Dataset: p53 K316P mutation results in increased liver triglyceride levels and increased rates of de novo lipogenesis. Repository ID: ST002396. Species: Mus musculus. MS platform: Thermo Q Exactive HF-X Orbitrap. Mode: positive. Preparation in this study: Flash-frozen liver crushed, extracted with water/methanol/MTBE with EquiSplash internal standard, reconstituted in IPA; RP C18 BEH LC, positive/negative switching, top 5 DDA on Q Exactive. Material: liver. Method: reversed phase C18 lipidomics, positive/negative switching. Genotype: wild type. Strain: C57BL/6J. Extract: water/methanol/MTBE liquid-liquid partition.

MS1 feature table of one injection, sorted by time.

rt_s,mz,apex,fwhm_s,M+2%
954,822.8252,8.9e5,11,-
954,1052.7711,5.1e5,14,-
954,1467.0078,4.9e5,24,-
954,780.7086,4.0e5,8,-
955,866.8558,5.1e6,7,-
955,871.8106,3.2e6,7,-
955,715.6608,2.5e6,14,-
955,1091.0329,2.2e6,7,-
955,1383.2337,1.6e6,11,-
955,1117.0486,1.3e6,9,-
955,817.7627,1.1e6,14,-
955,887.7896,8.6e5,21,-
957,1040.9575,2.6e6,15,-
957,791.7498,2.6e6,7,-
957,1065.0173,1.9e6,7,-
957,1269.0748,6.2e5,11,-
958,1193.1127,2.6e6,7,-
958,996.9371,1.2e6,10,-
958,310.3105,5.7e5,94,-
958,321.3154,4.7e5,99,-
959,1014.9438,1.5e7,13,26
959,993.8838,5.8e6,8,21
959,1009.8572,1.9e6,10,-
959,1019.8995,1.7e6,13,-
959,1066.9714,1.6e6,7,-
959,1073.0230,1.6e6,8,-
959,1140.8221,5.0e5,21,-
959,340.3579,4.5e5,34,-
959,818.7242,4.2e5,13,-
961,689.6451,2.1e7,8,18
961,717.6759,1.8e6,11,-
961,1059.0069,1.7e6,9,-
961,1047.0071,1.5e6,6,-
961,633.6183,1.0e6,7,-
961,1187.0878,6.3e5,10,-
961,1035.8672,6.1e5,9,-
961,1099.0400,5.4e5,9,-
962,663.6292,9.9e6,8,12
962,338.3419,5.8e6,148,-
962,967.8670,4.4e6,7,26
962,983.8391,1.3e6,6,-
962,1032.9882,1.3e6,15,-
962,1161.0760,1.0e6,11,-
962,1507.2867,6.7e5,10,-
964,936.8960,9.4e6,8,23
964,1165.0798,1.9e6,8,-
964,942.8484,1.3e6,30,-
964,1143.0056,1.1e6,6,-
964,941.8491,1.1e6,8,-
964,953.8888,9.4e5,11,-
964,945.8665,7.0e5,72,-
964,1022.9488,6.7e5,13,-
964,891.8244,6.4e5,10,-
964,1482.2748,6.3e5,10,-
964,493.4255,5.3e5,87,-
964,918.8442,5.3e5,7,-
964,929.7574,5.3e5,21,-
964,497.4497,4.9e5,22,-
964,829.7273,4.4e5,14,-
965,1178.0995,1.4e7,7,44
965,1216.0550,7.3e6,8,47
965,1200.0801,5.5e6,8,47
965,607.6027,1.8e6,11,-
965,1307.0902,1.1e6,6,-
965,324.3263,1.1e6,124,-
965,1093.9936,9.0e5,7,-
965,556.4428,5.3e5,21,-
965,789.6152,5.0e5,34,-
965,1468.0122,3.9e5,8,-
966,1281.0742,2.4e6,7,48
966,1319.0912,2.0e6,7,56
966,868.8519,9.8e5,7,-
966,888.8759,9.0e5,8,-
966,1739.6010,5.3e5,11,-
968,791.6704,3.9e6,11,-
968,1293.0758,1.7e6,7,58
968,535.4313,1.2e6,13,-
968,1877.0306,8.4e5,8,-
969,673.6499,4.4e6,8,-
969,946.9195,4.1e6,10,20
969,1529.4504,1.9e6,17,64
969,1359.2370,1.4e6,11,-
969,862.8588,1.4e6,11,-
969,951.8714,1.3e6,7,-
969,1411.2684,1.1e6,16,49
969,1028.9583,1.1e6,16,-
969,1080.9904,7.5e5,6,-
969,589.5922,7.3e5,8,-
969,1833.9975,6.9e5,7,-
969,894.8619,6.7e5,8,-
969,646.6213,5.6e5,10,-
969,591.6079,5.5e5,13,-
969,566.5231,4.6e5,16,-
971,1002.9431,3.1e6,13,23
971,972.9376,1.4e6,10,-
971,563.5765,1.1e6,11,-
971,703.6606,9.8e5,10,-
971,1097.9244,7.7e5,6,-
971,1738.6063,6.4e5,37,-
971,929.8915,6.1e5,6,-
971,1435.2645,5.9e5,21,107
971,1278.1334,5.5e5,8,-
971,933.7866,4.5e5,11,-
972,793.6858,1.2e7,8,17
972,647.6344,1.1e7,9,21
972,619.6029,3.6e6,10,-
972,976.9266,3.6e6,9,22
972,1092.9699,3.4e6,9,49
972,1075.9427,2.4e6,9,31
972,1087.8826,2.3e6,7,37
972,1385.2526,2.0e6,11,49
972,836.8423,9.0e5,10,-
972,913.8013,6.4e5,6,-
972,1604.5048,6.0e5,7,-
972,1177.0608,6.0e5,7,-
972,765.5271,4.5e5,25,-
972,283.2635,4.4e5,31,-
974,1071.9093,1.1e7,7,32
974,1151.0481,1.1e7,8,37
974,1137.0327,8.1e6,8,36
974,920.9024,5.0e6,8,21
974,537.4466,3.1e6,10,-
974,950.9110,2.5e6,14,-
974,925.8576,2.2e6,8,-
974,677.6434,1.6e6,13,-
974,1119.0019,8.5e5,7,-
974,1109.0027,8.3e5,6,-
974,859.7575,7.6e5,10,-
974,1297.1024,6.9e5,20,-
974,1119.0645,6.8e5,6,-
974,941.8309,6.4e5,6,-
974,1124.0201,6.1e5,8,-
974,1140.8232,4.7e5,11,-
975,1065.9422,1.1e6,10,-
975,1047.9141,1.0e6,8,-
975,1271.0909,9.8e5,13,-
975,876.8782,6.8e5,10,-
975,244.2911,6.1e5,128,-
976,621.6189,1.1e7,8,12
976,593.5875,3.4e6,10,-
976,894.8875,2.1e6,7,-
976,1090.9544,1.9e6,8,-
976,899.8415,1.1e6,6,-
976,1245.0742,1.1e6,7,-
976,1093.0451,8.1e5,7,-
976,819.7804,8.0e5,6,-
976,915.8163,5.7e5,6,-
976,836.5456,5.4e5,108,-
976,577.5908,5.2e5,7,-
978,1595.4978,1.2e6,16,71
978,710.6298,7.2e5,120,-
978,1218.1232,6.3e5,6,-
978,770.7131,5.2e5,6,-
978,683.6023,4.3e5,16,-
979,1042.9756,3.1e6,11,32
979,1191.1010,1.4e6,10,55
979,1071.0004,8.1e5,9,-
979,1021.9109,6.6e5,9,-
979,589.5199,4.6e5,10,-
979,983.8851,4.1e5,24,-
981,1016.9595,5.9e6,12,26
981,1095.0068,5.2e6,7,36
981,798.7433,8.0e5,9,-
981,945.7761,5.3e5,37,-
982,717.6765,1.7e6,10,-
982,1913.5468,6.6e5,12,-
982,780.7080,4.7e5,70,-
982,929.7570,4.3e5,10,-
982,618.5175,4.0e5,16,-
984,990.9435,8.3e6,9,27
984,1261.1739,5.8e6,7,-
984,1226.1354,2.2e6,7,49
984,1277.1671,1.3e6,6,-
984,1145.0207,8.7e5,9,-
984,995.8984,8.1e5,6,-
984,1080.9699,5.5e5,6,-
984,1215.1207,4.4e5,7,-
984,1820.2100,4.2e5,14,-
984,1807.6575,3.9e5,7,-
985,964.9274,3.8e6,9,24
985,691.6600,2.2e6,9,-
985,1121.0219,1.8e6,16,-
985,1872.5036,8.0e5,9,-
985,618.6200,4.2e5,10,-
986,1171.0381,2.0e6,9,-
986,1283.0938,1.5e6,10,-
986,1322.1089,8.4e5,14,-
986,970.8787,7.4e5,67,-
986,969.8745,5.5e5,7,-
986,1870.0058,5.4e5,7,-
986,615.4977,4.5e5,80,-
986,813.5479,4.5e5,9,-
988,1295.0921,9.5e5,7,-
988,635.6336,8.8e5,7,-
988,1388.2724,7.0e5,10,-
988,1365.2938,6.7e5,12,-
988,890.8907,6.1e5,13,-
988,341.3974,5.4e5,103,-
988,455.3882,5.2e5,51,-
988,1682.2388,4.5e5,23,-
989,1413.2848,9.1e5,11,-
989,1787.6225,7.2e5,34,-
989,1008.7416,6.8e5,107,-
989,619.3105,5.2e5,24,-
989,1052.7685,5.0e5,86,-
989,522.4606,4.0e5,17,-
991,1268.1406,1.4e7,7,52
991,1284.1176,1.3e7,10,57
991,1804.6463,3.8e6,36,-
991,1569.4814,3.7e6,17,-
991,1090.0064,2.0e6,7,-
991,885.8240,1.7e6,7,-
991,1083.0064,1.6e6,9,-
991,1164.0849,1.5e6,7,-
991,817.7580,1.5e6,7,-
991,749.6961,1.4e6,7,-
991,1021.9477,1.3e6,6,-
991,1233.1429,1.2e6,7,-
991,891.8291,1.2e6,7,-
991,681.6332,1.1e6,6,-
991,1056.9907,1.1e6,11,-
991,1027.9566,1.0e6,6,-
991,917.8443,8.1e5,6,-
991,946.8763,8.1e5,53,-
991,1702.2580,6.8e5,113,-
991,1245.1580,6.6e5,10,-
991,1353.1222,6.6e5,6,-
991,783.7264,6.1e5,36,-
991,972.8939,6.0e5,51,-
991,1096.7952,5.1e5,24,-
991,1468.0121,4.6e5,23,-
991,645.5458,4.4e5,47,-
991,1140.8213,4.4e5,27,-
991,863.7924,4.0e5,13,-
992,1798.2291,2.2e6,151,-
992,1109.0217,2.1e6,9,49
992,953.8859,1.4e6,11,-
992,1326.1003,1.2e6,6,-
992,1299.1224,1.1e6,9,-
992,613.5710,1.0e6,6,-
992,755.7054,9.4e5,7,-
992,1030.9745,7.9e5,14,-
992,1124.8259,5.9e5,96,-
992,298.3470,5.5e5,108,-
992,751.5636,5.3e5,70,-
992,327.2531,4.9e5,81,-
992,600.4683,4.6e5,22,-
994,1090.9543,3.6e6,7,-
994,1064.9390,2.7e6,10,-
994,647.6341,1.3e6,10,-
994,1175.0513,1.2e6,7,-
994,974.9517,1.0e6,9,-
994,1161.0347,9.7e5,6,-
994,1457.3562,9.7e5,10,-
994,1273.1044,9.2e5,17,-
994,1047.9117,7.6e5,9,-
994,1135.0264,7.2e5,7,-
994,429.2878,6.3e5,40,-
994,566.6239,4.9e5,82,-
994,483.3685,4.3e5,17,-
994,1169.8538,4.1e5,14,-
994,791.6696,3.9e5,9,-
995,1803.6436,2.7e6,33,-
995,1004.9585,1.0e6,9,-
995,226.2167,7.1e5,120,-
995,864.8753,5.9e5,10,-
995,1786.6143,5.6e5,23,-
995,837.7740,5.1e5,71,-
995,860.6678,4.9e5,55,-
995,1346.1976,4.8e5,7,-
995,548.4760,4.8e5,23,-
996,1094.9842,6.1e6,8,-
996,1077.9589,6.0e6,7,29
996,675.6655,2.6e6,8,17
996,1147.0371,1.9e6,8,-
996,1099.9403,1.6e6,7,-
996,1165.0632,1.5e6,6,-
996,1179.0782,1.5e6,8,-
996,948.9340,1.4e6,8,-
996,978.9429,1.0e6,14,-
996,819.6985,6.1e5,6,-
996,765.5266,4.5e5,56,-
996,920.6858,4.1e5,37,-
998,1097.9275,6.6e5,6,-
998,1178.0650,6.6e5,7,-
998,1950.5502,5.9e5,10,-
998,269.2671,5.2e5,92,-
999,649.6500,3.5e6,8,-
999,621.6189,1.3e6,10,-
999,1075.9431,1.0e6,7,-
999,859.7582,6.1e5,10,-
999,1164.0527,5.0e5,13,-
1001,793.6859,1.7e7,8,18
1001,1049.9271,1.4e7,8,30
1001,1151.0482,1.0e7,10,37
1001,1071.9091,9.7e6,8,31
1001,1137.0323,7.2e6,10,38
1001,537.4464,2.7e6,10,-
1001,1087.8814,2.2e6,8,38
1001,669.5611,8.8e5,6,-
1001,922.9181,8.4e5,6,-
1001,657.5591,7.3e5,7,-
1001,347.2735,6.0e5,7,-
1001,565.5680,6.0e5,72,-
1001,321.2577,5.7e5,8,-
1001,771.7230,5.2e5,11,-
1001,789.6145,4.4e5,48,-
1001,593.5879,4.0e5,7,-
1002,1097.0230,1.0e7,7,34
1002,797.7400,2.2e6,11,-
1002,1044.9904,1.9e6,13,31
1002,1573.4189,1.5e6,11,94
1002,799.7528,1.4e6,10,-
1002,1101.9766,8.9e5,7,-
1002,1827.2651,4.9e5,78,-
1002,553.5107,4.6e5,19,-
1003,1071.0075,6.3e6,9,29
1003,339.3454,1.6e6,147,-
1003,1907.5148,8.1e5,7,-
1003,1426.3905,5.0e5,6,-
1005,1123.0376,1.3e7,9,31
1005,825.7712,3.5e6,9,19
1005,1127.9915,1.1e6,6,-
1005,773.7385,6.4e5,9,-
1005,1870.6932,6.2e5,34,-
1005,945.7753,4.7e5,48,-
1005,818.7236,4.2e5,52,-
1005,816.6418,3.9e5,20,-
1005,566.5223,3.9e5,17,-
1006,1173.0537,1.8e6,9,-
1006,1018.9739,1.5e6,10,37
1006,624.5068,5.9e5,44,-
1006,469.4040,5.2e5,88,-
1006,886.7870,4.1e5,21,-
1006,512.4166,4.1e5,17,-
1006,929.7565,4.1e5,20,-
1008,632.5696,4.4e5,17,-
1009,1149.0527,2.0e6,18,-
1009,992.9585,1.3e6,10,-
1011,1199.0687,9.9e5,9,-
1012,1329.2363,4.4e6,8,-
1012,1294.1984,1.5e6,8,53
1012,1345.2311,1.3e6,7,52
1012,1335.1932,7.0e5,6,-
1012,1350.1671,5.9e5,6,-
1014,1059.0066,7.1e5,14,-
1014,1080.9697,4.4e5,11,-
1014,1301.1349,4.2e5,6,-
1015,1111.0382,3.5e6,8,34
1015,1085.0212,2.1e6,11,27
1015,813.7693,4.7e5,7,-
1015,1879.5196,4.4e5,7,-
1015,861.7749,4.0e5,19,-
1016,812.7579,4.2e5,7,-
1018,1092.9685,5.3e6,7,-
1018,1177.0666,1.9e6,10,-
1018,1800.2361,1.3e6,138,-
1018,1826.2608,6.2e5,60,-
1018,1820.2102,4.9e5,50,-
1018,1682.2403,4.5e5,17,-
1018,839.7872,4.5e5,14,-
1018,814.6270,4.2e5,72,-
1019,268.2637,2.5e6,164,-
1019,1806.6621,2.5e6,28,36
1019,1158.0716,1.5e6,8,44
1019,885.8226,1.3e6,6,-
1019,1163.0517,1.2e6,10,-
1019,1075.9416,1.1e6,8,-
1019,1394.1686,1.1e6,6,63
1019,1021.9460,1.0e6,7,-
1019,782.7238,8.0e5,109,-
1019,918.8489,7.7e5,15,-
1019,738.6608,7.5e5,114,-
1019,1789.6345,7.1e5,35,-
1019,1080.7997,5.9e5,52,-
1019,556.4424,5.3e5,81,-
1019,1096.7942,4.9e5,49,-
1019,366.1093,4.8e5,78,-
1019,1194.9030,4.5e5,20,-
1019,864.8010,4.5e5,51,-
1019,409.3314,4.3e5,56,-
1019,427.3901,4.2e5,54,-
1019,1020.7782,4.2e5,30,-
1019,905.6980,4.0e5,46,-
1020,1151.0477,2.3e7,7,38
1020,1137.0318,1.5e7,7,35
1020,1336.2000,1.3e7,8,55
1020,793.6854,1.3e7,8,20
1020,1352.1803,1.2e7,8,63
1020,240.2323,4.0e6,110,-
1020,537.4460,3.1e6,8,-
1020,1071.9081,2.7e6,8,30
1020,953.8834,1.3e6,6,-
1020,1232.1478,1.3e6,7,69
1020,817.7579,1.1e6,7,-
1020,1028.9585,9.6e5,4,-
1020,749.6954,9.5e5,6,-
1020,1405.1969,8.8e5,6,-
1020,891.8292,8.7e5,10,-
1020,347.2733,8.6e5,10,-
